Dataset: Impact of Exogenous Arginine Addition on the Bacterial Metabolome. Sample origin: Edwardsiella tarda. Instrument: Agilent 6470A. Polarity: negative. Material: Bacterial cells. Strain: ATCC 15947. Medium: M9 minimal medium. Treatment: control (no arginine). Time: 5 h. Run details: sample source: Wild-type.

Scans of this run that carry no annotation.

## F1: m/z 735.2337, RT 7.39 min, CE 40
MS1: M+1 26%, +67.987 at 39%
295.2638   100
112.9843   44
531.2690   40
463.2839   35
221.0077   25
167.0110   19
78.9578   14
110.9842   7
101.9103   6
74.8863   5
129.8590   5

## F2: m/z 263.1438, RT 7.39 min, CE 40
263.1427   100
242.9826   32
194.9872   18
222.9985   18
92.9273   16
202.9919   16
222.9787   12
99.9244   11
243.0096   9
214.9929   8
148.9177   8
156.9894   7
178.9927   6
130.9012   6
78.9577   6
145.0583   6
148.9991   5

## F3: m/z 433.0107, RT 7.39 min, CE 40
284.9734   100
221.0512   77
268.9415   40
240.9902   33
372.9955   32
412.9857   30
392.9894   27
352.9854   27
288.9938   20
386.3300   20
348.7244   19
298.9355   17

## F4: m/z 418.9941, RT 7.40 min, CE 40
218.0723   100
378.9840   37
218.0459   33
398.9940   22
338.9860   18
350.9898   16
255.0071   15
234.9989   15
294.9799   13
275.0122   13

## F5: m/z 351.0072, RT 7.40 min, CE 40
290.9865   100
310.9917   77
178.9910   44
246.9981   42
226.9939   30
215.1645   28
283.1432   24
214.9905   23
331.0064   23
250.2137   21
330.9810   21

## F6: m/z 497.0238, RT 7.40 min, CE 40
78.9577   100
224.8521   81
224.8744   80
293.1735   78
152.9943   71
218.2529   70
245.1161   59
269.2131   57
268.9458   52

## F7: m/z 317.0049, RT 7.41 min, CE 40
112.9845   100
180.9720   10
248.9602   2

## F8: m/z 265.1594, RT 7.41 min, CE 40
79.9562   100
96.9588   77
94.9796   58
244.9821   58
159.0804   54
216.9883   52
78.9579   42
112.9845   41
178.9909   25
115.9191   20
61.9868   17
220.9518   14
196.8671   14
222.0766   11
221.0009   10
197.0017   9
194.9860   9
128.9940   9
94.9247   8

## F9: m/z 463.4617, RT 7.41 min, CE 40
295.2642   100
167.0105   11
78.9578   10
110.9840   9
296.2670   6
185.0213   3

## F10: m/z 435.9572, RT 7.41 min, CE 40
267.2326   100
268.2357   16
267.1977   7
78.9578   7
167.0105   5
110.9838   5
269.2124   5
311.9741   3
435.9532   2
185.0213   2

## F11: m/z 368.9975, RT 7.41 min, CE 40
218.9779   100
164.9264   91
174.9552   40
328.9874   39
136.9315   31
232.9140   30
300.2543   28
264.9895   22
348.9883   21
146.9601   19
115.9199   14
205.0070   14
216.9908   13
308.9931   12

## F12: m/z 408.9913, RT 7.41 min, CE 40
218.1775   100
408.9895   53
388.9884   31
241.1809   26
78.9575   19
368.9768   18
348.9931   17
59.0124   17
152.9940   17
340.9836   15
216.9885   13
302.9839   12
304.9818   12
104.9282   11
342.2579   10
176.9462   9

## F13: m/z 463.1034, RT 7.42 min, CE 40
295.2640   100
167.0104   11
78.9578   10
110.9839   8
185.0213   2
296.2676   2

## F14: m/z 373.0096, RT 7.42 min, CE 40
174.9549   100
352.9880   74
304.9139   60
248.9962   54
228.9885   52
146.9603   47
312.9907   42
292.9851   36
266.9855   33
88.9491   24
306.9801   23
269.0000   23
332.3889   22
119.8546   21
220.2460   20

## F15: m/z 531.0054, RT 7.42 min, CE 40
295.2639   100
463.2827   67
167.0104   11
78.9578   10
110.9839   8
185.0214   2

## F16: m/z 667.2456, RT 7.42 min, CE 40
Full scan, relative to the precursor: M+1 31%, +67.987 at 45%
295.2639   100
463.2823   57
531.2696   32
112.9845   26
219.7620   21
167.0108   18
199.1699   17
78.9579   14
110.9840   8
464.2069   5
174.9544   4
296.2670   4
223.8450   4
262.0354   3
469.7356   3
591.7942   3
234.9969   3
347.8946   3
464.2857   3
469.6571   3
187.0148   3
187.0339   3

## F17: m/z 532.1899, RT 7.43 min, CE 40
296.2669   100
199.1695   98
464.2845   89
396.2148   51
295.2635   25
78.9577   23
464.2048   15
167.0104   11
110.9841   9
267.2321   7
463.2832   4
168.0132   2
112.9848   2
214.0468   2
196.0370   2
200.1729   2

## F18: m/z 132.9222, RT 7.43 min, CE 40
115.9195   100
132.9223   10
116.9195   8
117.9170   5
100.9323   3

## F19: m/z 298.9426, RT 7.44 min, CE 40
298.9430   100
79.9561   23
278.9824   16
98.9546   9
238.9930   8
267.2328   7
152.9948   7
222.1951   5
222.1705   5
218.9870   5
116.9949   4
250.9931   4
166.9919   3
258.9997   3
94.9240   3
232.9821   3
203.9840   3
202.9913   3
78.9578   3
166.1957   3
286.0878   3
134.9476   3

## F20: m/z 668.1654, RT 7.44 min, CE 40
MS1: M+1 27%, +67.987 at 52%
199.1697   100
464.2057   39
112.9840   37
296.2675   36
396.2151   27
464.2867   21
295.2641   16
220.9186   13
532.2762   12
78.9579   9
220.9436   8
167.0108   8
110.9836   5
292.9032   5
50.0024   4

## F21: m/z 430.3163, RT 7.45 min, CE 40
78.9579   100
410.9913   40
226.9660   32
390.9828   24
158.9781   24
130.9819   18

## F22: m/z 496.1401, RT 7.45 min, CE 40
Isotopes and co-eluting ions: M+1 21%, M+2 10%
78.9578   100
496.1378   88
152.9948   78
199.1702   37
196.8947   24
268.2378   18
141.9597   16
179.8922   16
460.1214   16
99.9248   16
235.9187   14
305.2063   13
178.8848   12
281.2142   11
216.2069   11

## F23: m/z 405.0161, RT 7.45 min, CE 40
200.8795   100
240.9887   76
268.8686   75
364.9891   64
281.0013   52
324.9910   47
172.8848   47
384.9950   44
304.9816   40
276.9886   38
59.0600   33
278.9855   31
204.1646   29
71.9791   26

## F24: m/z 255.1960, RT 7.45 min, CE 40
255.1969   100
214.9931   15
194.9865   10
170.9867   8
92.9944   7
224.8630   6
221.1593   5
235.0010   5
206.9868   5
221.1965   5
223.0274   5
166.9922   4
190.9930   4
68.9947   4
210.9996   4
140.9938   4
177.0856   3
102.9579   3

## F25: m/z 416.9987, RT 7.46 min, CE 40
376.9877   100
396.9980   54
228.9894   48
356.9981   36
285.3402   32
84.9023   32
102.9551   31
55.0343   27

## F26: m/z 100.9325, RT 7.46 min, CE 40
100.9322   100
85.9998   5
57.0334   1
83.9289   1
95.8963   1
82.0481   1
88.0297   1
95.1234   1
68.9422   1

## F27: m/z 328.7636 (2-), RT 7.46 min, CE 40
328.7638   100
165.0909   77
90.9323   58
220.1022   46
192.9277   39
78.9175   37
80.9156   28
128.0338   22
146.9225   22
115.9194   21
240.9870   15
199.1698   14
102.0546   14
288.9905   13
268.9846   13
149.0961   12
248.9034   11
179.0692   11
260.9027   9
308.9980   9
130.9429   7
110.7296   7

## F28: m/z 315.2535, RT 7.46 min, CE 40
315.2534   100
110.9744   32
294.9821   17
266.9865   15
178.9480   12
313.2384   9
274.9932   8
178.9634   8
297.2417   8
198.9994   7
178.9918   7
254.9861   6
150.9533   6
228.9877   6
121.8549   5
137.1740   5
216.9907   5
58.0268   4

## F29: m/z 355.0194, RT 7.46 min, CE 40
217.8098   100
314.9856   20
183.0123   14
334.9924   13
210.9983   11
190.9916   11
231.0054   11
287.2242   11
204.9883   10
266.9851   10
105.0871   9
277.9580   8
201.9841   7
135.0791   7

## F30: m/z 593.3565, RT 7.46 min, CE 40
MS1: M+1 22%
227.2008   100
593.3577   46
78.9578   45
221.2331   28
152.9949   21
547.2365   19
164.9262   14
268.9762   13
561.3334   10
136.9316   8
167.0107   8
94.9739   7
93.8700   6
174.9546   6

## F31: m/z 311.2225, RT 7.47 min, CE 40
174.9552   100
146.9600   58
118.9649   9
242.9431   8
197.1176   7
75.0074   6
311.2216   5
290.9872   4
219.9692   3
72.9919   3
175.9581   3
219.9953   2
160.9752   2
250.9937   2

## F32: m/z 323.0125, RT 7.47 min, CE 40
302.9872   100
220.2635   91
255.1969   56
282.9805   48
277.1786   45
216.9887   44
198.9979   40
262.9920   36
178.9924   36
254.9862   33
219.0055   31
102.9555   30
214.9930   29
242.9870   28

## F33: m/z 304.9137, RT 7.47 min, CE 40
174.9552   100
146.9598   74
219.1439   21
118.9648   15
264.9890   15
219.1712   15
284.9939   12
244.9835   11
178.9925   10
304.9142   9
154.9901   8
216.9886   7
161.0015   7
245.7710   6
228.9879   5
181.0069   5
160.9755   5
256.0191   5
224.9984   5

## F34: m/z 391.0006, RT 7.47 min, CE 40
219.2401   100
266.9864   41
370.9980   29
302.9857   26
350.9898   24
216.9888   18
79.1133   12
174.1551   11
129.1537   11
112.8755   10

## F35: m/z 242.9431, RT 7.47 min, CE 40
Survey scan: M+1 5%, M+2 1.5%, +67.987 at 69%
174.9552   100
146.9601   77
118.9650   18
160.9758   4

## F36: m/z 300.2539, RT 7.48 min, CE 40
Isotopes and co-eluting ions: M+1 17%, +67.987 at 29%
300.2539   100
164.9263   9
136.9307   4
78.9575   4
254.2488   3
231.9313   3
187.9412   3
240.9886   2
232.9844   2
260.9986   2
166.9919   2
176.9950   1
99.9243   1
146.9604   1
116.9943   1
58.9217   1
280.9835   1
116.9271   1
281.0043   1
113.9298   1
191.8968   1

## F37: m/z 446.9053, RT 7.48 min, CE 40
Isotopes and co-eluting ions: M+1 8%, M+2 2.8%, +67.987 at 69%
174.9551   100
146.9600   44
242.9432   43
310.9304   7
118.9650   5
290.9862   3
426.9857   3
386.9891   3
342.9908   3

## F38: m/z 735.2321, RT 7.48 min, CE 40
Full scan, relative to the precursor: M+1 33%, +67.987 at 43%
295.2636   100
112.9842   53
531.2753   37
463.2860   31
167.0101   18
78.9579   13
110.9839   9

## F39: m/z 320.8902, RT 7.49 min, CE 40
116.9273   100
219.1020   75
254.9860   22
300.9896   21
252.9876   18
240.9893   17
272.9947   16
281.0003   15
138.8894   15
174.9559   14
92.9943   12
170.0080   11
78.9578   11
132.9887   10
76.0979   9
217.1524   9
84.9966   9

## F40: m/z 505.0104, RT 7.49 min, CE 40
269.2117   100
437.2294   98
164.9260   28
268.2350   23
78.9577   22
218.2282   19
167.0108   17
436.2499   15
376.9883   14
136.9315   14
174.9556   13
267.2343   13
110.9847   11
232.9155   11
340.9805   11
428.7815   10
218.1746   10
67.8987   10
380.9920   9
153.9708   9
166.9713   9
77.9594   9

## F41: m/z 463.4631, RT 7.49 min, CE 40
295.2641   100
78.9577   11
167.0104   11
110.9840   9
296.2669   6
185.0212   3

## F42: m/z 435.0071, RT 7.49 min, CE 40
267.2324   100
267.1974   8
78.9577   6
167.0103   5
217.8721   5
110.9839   4
185.0215   4
217.8993   2

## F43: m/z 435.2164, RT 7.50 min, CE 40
267.2325   100
267.1974   8
78.9578   6
110.9839   5
167.0103   5
268.2356   3
185.0215   3

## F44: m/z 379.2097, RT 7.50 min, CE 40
174.9551   100
146.9600   47
242.9431   22
118.9649   6
75.0073   4
197.1176   4
358.9921   3
338.9885   3
318.9814   3
311.2230   3
72.9920   2

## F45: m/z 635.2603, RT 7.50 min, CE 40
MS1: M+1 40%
78.9576   100
152.9944   62
171.0053   39
635.2646   35
158.9780   23
407.2202   13
227.1991   13
226.9645   12
362.9397   11
253.2148   11
281.1850   11
570.5339   10
212.0102   9
102.8828   8

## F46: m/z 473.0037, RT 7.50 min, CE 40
227.2010   100
200.8800   94
224.8777   69
152.9948   66
337.1964   61
412.9835   58
472.9975   58
224.8555   56
78.9578   55
338.1927   43
410.2288   41

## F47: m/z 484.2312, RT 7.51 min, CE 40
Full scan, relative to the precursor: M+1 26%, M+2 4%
78.9578   100
484.2306   46
96.9682   7
240.0257   3

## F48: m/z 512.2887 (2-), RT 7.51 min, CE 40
267.2328   100
512.2887   41
152.9951   33
219.5519   13
78.9577   13
757.3488   11
219.5790   11
268.2342   8
102.9555   5
603.3411   5
196.0383   4
104.9533   4
329.1714   4
672.7070   4
154.0768   4
133.0031   3

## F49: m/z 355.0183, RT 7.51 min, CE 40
334.9908   100
314.9879   96
251.0115   50
231.0054   49
190.9921   48
210.9989   46
183.0112   44
228.9876   43
245.0269   40
144.8110   38
228.9416   32

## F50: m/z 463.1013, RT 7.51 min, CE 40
295.2641   100
167.0104   11
78.9578   10
110.9841   7
185.0209   3

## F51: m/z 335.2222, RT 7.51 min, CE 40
335.2222   100
130.9430   76
115.9194   63
219.0829   42
314.9878   24
100.9327   20
228.9889   14
294.9807   12
198.9307   11
266.9861   9
274.9934   9
99.9242   7
267.1972   6
268.8134   6
78.9574   6
131.9429   6
166.9911   6
125.9990   5
62.0210   5

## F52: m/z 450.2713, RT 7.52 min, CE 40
253.2169   100
284.2232   57
100.0394   44
283.2655   36
282.2169   20
172.8587   15
314.8661   14
51.0569   13
58.9372   12
183.1732   12

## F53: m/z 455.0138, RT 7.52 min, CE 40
286.2466   100
112.9845   45
285.2426   33
287.2220   33
114.9894   25
227.2013   25
414.9869   22
310.9947   21
290.9897   21
225.2634   20
78.9579   19
374.9912   19
315.2001   17
180.0629   17
99.1303   16

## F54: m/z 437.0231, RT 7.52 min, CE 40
269.2121   100
268.2363   15
78.9579   11
251.2017   11
110.9840   9
167.0108   9
267.2321   6
171.1008   6
185.0201   4
269.2399   4
164.9259   4
155.1060   3
80.9639   3
252.9879   2
376.9854   2
270.2154   2

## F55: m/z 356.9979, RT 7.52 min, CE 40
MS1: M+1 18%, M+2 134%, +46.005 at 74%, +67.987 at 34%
218.8289   100
356.9953   50
316.9844   41
266.9875   22
336.9922   15
296.9944   15
92.9946   15
78.9578   14
112.9846   14
292.0999   13
74.8785   12

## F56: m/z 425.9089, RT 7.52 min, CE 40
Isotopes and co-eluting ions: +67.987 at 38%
221.9464   100
199.1707   79
228.2064   64
112.9849   43
227.2034   43
78.9582   38
65.9795   37
121.8491   34

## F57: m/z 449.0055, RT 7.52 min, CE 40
281.2481   100
281.2120   73
78.9577   39
84.0556   27
185.0225   21
343.3471   21
428.9858   20

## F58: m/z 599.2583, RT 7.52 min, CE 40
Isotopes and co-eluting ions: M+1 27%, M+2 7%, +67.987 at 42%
295.2639   100
463.2830   53
531.2700   25
219.8263   18
78.9578   15
167.0110   14
110.9839   10
112.9843   8
295.2262   6
464.2905   6
296.2678   4
193.2249   4
152.9945   3
231.0917   3
227.2000   3
371.7976   3
132.0290   2

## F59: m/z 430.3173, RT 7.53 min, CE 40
221.8538   100
78.9578   86
158.9770   67
226.9666   32
222.7506   23
397.2291   22
69.8849   20
115.9183   20
126.0296   19

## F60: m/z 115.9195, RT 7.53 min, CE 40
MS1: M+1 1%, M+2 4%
115.9197   100
99.9246   33
100.9249   1

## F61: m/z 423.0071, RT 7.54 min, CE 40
255.2326   100
254.2202   56
152.9953   24
78.9577   19
278.9866   15
253.2159   14
402.9831   14
314.9866   12
76.0222   9
362.9899   9
97.0973   8

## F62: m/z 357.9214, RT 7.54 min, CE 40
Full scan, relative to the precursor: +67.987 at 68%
218.7832   100
355.8958   15
78.9578   15
353.5743   13
58.1876   11
173.2381   11

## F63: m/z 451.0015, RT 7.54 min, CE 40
283.2642   100
284.2233   87
100.0393   83
253.2167   56
283.2270   28
78.9577   27
110.9744   23
110.9835   15
183.1746   13
282.2492   12
167.0097   12
178.9469   11
410.9931   10
285.2269   9
53.0178   9
